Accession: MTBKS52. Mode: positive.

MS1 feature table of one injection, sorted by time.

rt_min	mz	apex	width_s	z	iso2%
16.24	684.582	3.4e1	5	-	-
16.24	539.495	3.4e1	4	-	-
16.24	610.568	8.0e1	8	-	-
16.24	596.561	7.4e1	31	-	-
16.24	660.582	6.6e1	7	-	-
16.24	536.472	5.7e1	8	-	-
16.24	143.960	3.5e1	12	-	-
16.24	587.487	2.6e1	4	-	-
16.24	140.993	2.3e1	4	-	-
16.24	497.453	2.0e1	8	-	-
16.24	485.322	1.8e1	5	-	-
16.25	576.504	6.9e1	16	-	-
16.25	643.166	6.3e1	4	-	-
16.25	445.094	4.6e1	3	-	-
16.25	658.167	3.7e1	3	-	-
16.25	494.436	3.0e1	6	-	-
16.25	496.451	3.0e1	9	-	-
16.25	506.434	2.4e1	3	-	-
16.25	518.425	2.1e1	5	-	-
16.26	619.552	4.8e1	9	-	-
16.26	600.495	4.1e1	7	-	-
16.26	537.472	3.8e1	8	-	-
16.26	514.491	2.2e1	8	-	-
16.26	543.532	1.8e1	6	-	-
16.27	604.533	7.9e1	34	1	-
16.27	632.562	7.3e1	10	-	-
16.27	638.597	5.9e1	4	-	-
16.27	645.558	4.8e1	8	-	-
16.27	625.603	3.1e1	4	-	-
16.27	102.095	2.0e1	10	-	-
16.27	613.127	1.6e1	3	-	-
16.28	526.490	5.0e1	7	-	-
16.28	688.600	4.1e1	5	-	-
16.28	243.883	1.7e1	4	-	-
16.29	554.517	6.0e1	5	-	-
16.29	644.553	5.5e1	14	-	-
16.29	579.528	5.3e1	5	-	-
16.29	651.593	3.8e1	5	-	-
16.29	229.137	3.7e1	4	-	-
16.29	546.452	3.0e1	4	-	-
16.29	141.983	2.3e1	7	-	-
16.29	628.531	4.8e1	4	-	-
16.29	680.630	4.4e1	3	-	-
16.29	570.556	3.3e1	4	1	-
16.29	557.435	1.9e1	7	-	-
16.29	319.290	1.9e1	5	-	-
16.30	633.552	4.9e1	3	-	-
16.30	647.570	4.6e1	4	-	-
16.30	637.586	4.3e1	4	-	-
16.30	614.519	4.3e1	4	-	-
16.30	659.558	3.7e1	10	-	-
16.30	694.630	3.6e1	3	-	-
16.30	520.447	3.0e1	6	-	-
16.31	605.534	5.2e1	6	-	-
16.31	633.566	5.1e1	6	-	-
16.31	674.591	4.8e1	4	-	-
16.31	603.514	4.1e1	4	-	-
16.31	539.489	3.9e1	5	-	-
16.31	719.658	2.3e1	4	-	-
16.32	593.529	6.1e1	6	-	-
16.32	540.504	4.5e1	8	-	-
16.32	617.526	3.9e1	8	-	-
16.32	560.469	3.9e1	14	-	-
16.32	670.568	3.6e1	12	-	-
16.32	535.455	3.2e1	10	-	-
16.32	685.578	2.7e1	8	-	-
16.32	927.156	2.0e1	5	-	-
16.33	609.564	4.8e1	4	-	-
16.33	551.481	3.8e1	4	-	-
16.33	569.549	3.3e1	4	-	-
16.33	639.620	3.2e1	5	-	-
16.33	681.635	3.1e1	6	-	-
16.33	498.472	3.0e1	8	-	-
16.33	544.443	2.2e1	6	-	-
16.33	528.523	2.1e1	7	-	-
16.34	622.578	7.6e1	13	-	-
16.34	582.546	7.0e1	10	-	-
16.34	662.594	6.7e1	8	-	-
16.34	637.595	4.0e1	6	-	-
16.34	684.573	3.2e1	5	-	-
16.34	669.558	2.3e1	5	-	-
16.34	471.310	2.2e1	4	-	-
16.34	129.989	2.1e1	15	-	-
16.34	500.484	1.6e1	3	-	-
16.35	635.567	5.7e1	6	-	-
16.35	538.486	5.6e1	5	-	-
16.35	588.502	5.5e1	3	-	-
16.35	621.568	4.8e1	3	-	-
16.35	229.136	2.9e1	4	-	-
16.35	103.962	2.4e1	21	-	-
16.35	494.434	2.4e1	2	-	-
16.35	102.132	2.2e1	4	-	-
16.35	584.453	2.2e1	3	-	-
16.35	630.545	6.0e1	37	-	-
16.35	676.617	5.9e1	17	-	-
16.35	623.582	5.7e1	5	-	-
16.35	226.946	3.2e1	10	-	-
16.35	718.655	3.0e1	3	-	-
16.35	714.621	2.4e1	3	-	-
16.35	721.680	2.2e1	4	-	-
16.35	703.630	1.5e1	3	-	-
16.36	589.502	4.2e1	8	-	-
16.36	647.584	3.7e1	3	-	-
16.36	597.572	2.9e1	7	-	-
16.36	508.456	2.7e1	3	-	-
16.36	758.645	2.3e1	4	-	-
16.36	507.436	2.1e1	4	-	-
16.36	752.653	1.8e1	2	-	-
16.37	658.573	5.5e1	5	-	-
16.37	591.528	5.1e1	6	-	-
16.37	663.607	4.6e1	4	-	-
16.37	686.586	4.4e1	4	-	-
16.37	512.477	3.5e1	8	-	-
16.37	599.486	3.3e1	7	-	-
16.37	549.477	3.2e1	4	-	-
16.37	532.450	2.9e1	16	-	-
16.37	794.644	2.0e1	8	-	-
16.37	304.966	1.5e1	5	-	-
16.38	550.495	6.6e1	17	-	-
16.38	624.591	6.2e1	8	-	-
16.38	554.526	5.8e1	4	-	-
16.38	631.547	4.6e1	4	-	-
16.38	679.633	2.9e1	4	-	-
16.38	615.501	2.9e1	4	-	-
16.38	624.153	2.7e1	3	-	-
16.38	140.999	2.1e1	6	-	-
16.38	511.479	1.7e1	4	-	-
16.39	496.444	2.9e1	4	-	-
16.40	607.546	7.0e1	35	-	-
16.40	648.585	6.9e1	10	-	-
16.40	674.591	4.9e1	3	-	-
16.40	567.512	4.9e1	4	-	-
16.40	690.625	4.7e1	15	-	-
16.40	603.516	4.3e1	5	-	-
16.40	577.497	4.2e1	7	-	-
16.40	512.487	3.8e1	6	-	-
16.40	698.584	3.2e1	8	-	-
16.40	734.647	2.6e1	7	-	-
16.40	730.656	2.5e1	7	-	-
16.40	629.514	2.5e1	3	-	-
16.40	732.657	2.2e1	4	-	-
16.40	136.022	1.4e1	5	-	-
16.40	638.592	6.8e1	5	-	-
16.40	581.531	4.7e1	3	-	-
16.40	548.476	4.6e1	8	-	-
16.40	688.602	4.4e1	5	-	-
16.40	643.546	3.4e1	16	-	-
16.40	716.633	3.2e1	3	-	-
16.40	523.463	2.8e1	8	-	-
16.40	427.283	2.3e1	6	-	-
16.40	102.134	2.2e1	3	-	-
16.40	545.431	2.1e1	3	-	-
16.41	144.984	7.4e1	66	-	-
16.41	579.517	6.0e1	18	-	-
16.41	612.135	5.3e1	9	-	-
16.41	704.641	4.4e1	6	-	-
16.41	686.593	3.8e1	11	-	-
16.41	526.495	3.6e1	3	-	-
16.41	601.488	3.2e1	4	-	-
16.41	701.614	2.2e1	6	-	-
16.41	182.961	1.8e1	5	-	-
16.42	611.141	6.8e1	10	-	-
16.42	650.604	6.0e1	3	-	-
16.42	591.516	5.6e1	6	-	-
16.42	600.507	4.3e1	9	-	-
16.42	563.485	4.1e1	5	-	-
16.42	182.186	2.6e1	6	-	-
16.42	544.435	2.0e1	6	-	-
16.43	608.557	8.5e1	6	-	-
16.43	660.588	5.3e1	9	-	-
16.43	561.478	2.8e1	8	-	-
16.43	533.440	2.0e1	5	-	-
16.44	540.507	5.5e1	11	-	-
16.44	575.480	3.7e1	3	-	-
16.44	799.618	3.4e1	5	-	-
16.44	639.152	2.0e1	7	-	-
16.44	793.515	1.5e1	4	-	-
16.44	470.439	1.5e1	9	-	-
16.45	568.534	7.0e1	5	-	-
16.45	637.580	4.5e1	4	-	-
16.45	584.572	2.6e1	4	-	-
16.45	215.121	2.3e1	3	-	-
16.45	100.511	1.8e1	6	-	-
16.46	524.481	5.6e1	6	-	-
16.46	510.461	3.9e1	6	-	-
16.46	683.580	2.6e1	6	-	-
16.46	482.425	2.2e1	5	-	-
16.46	484.465	1.8e1	5	-	-
16.46	457.281	1.8e1	5	-	-
16.46	616.090	1.6e1	6	-	-
16.46	621.563	5.1e1	4	-	-
16.46	567.523	4.9e1	3	-	-
16.46	647.563	4.9e1	8	-	-
16.46	718.648	4.2e1	4	-	-
16.46	229.133	3.5e1	7	-	-
16.46	720.646	3.4e1	6	-	-
16.46	684.565	3.1e1	8	-	-
16.46	541.505	2.8e1	4	-	-
16.46	525.476	2.8e1	7	-	-
16.46	547.463	2.7e1	13	-	-
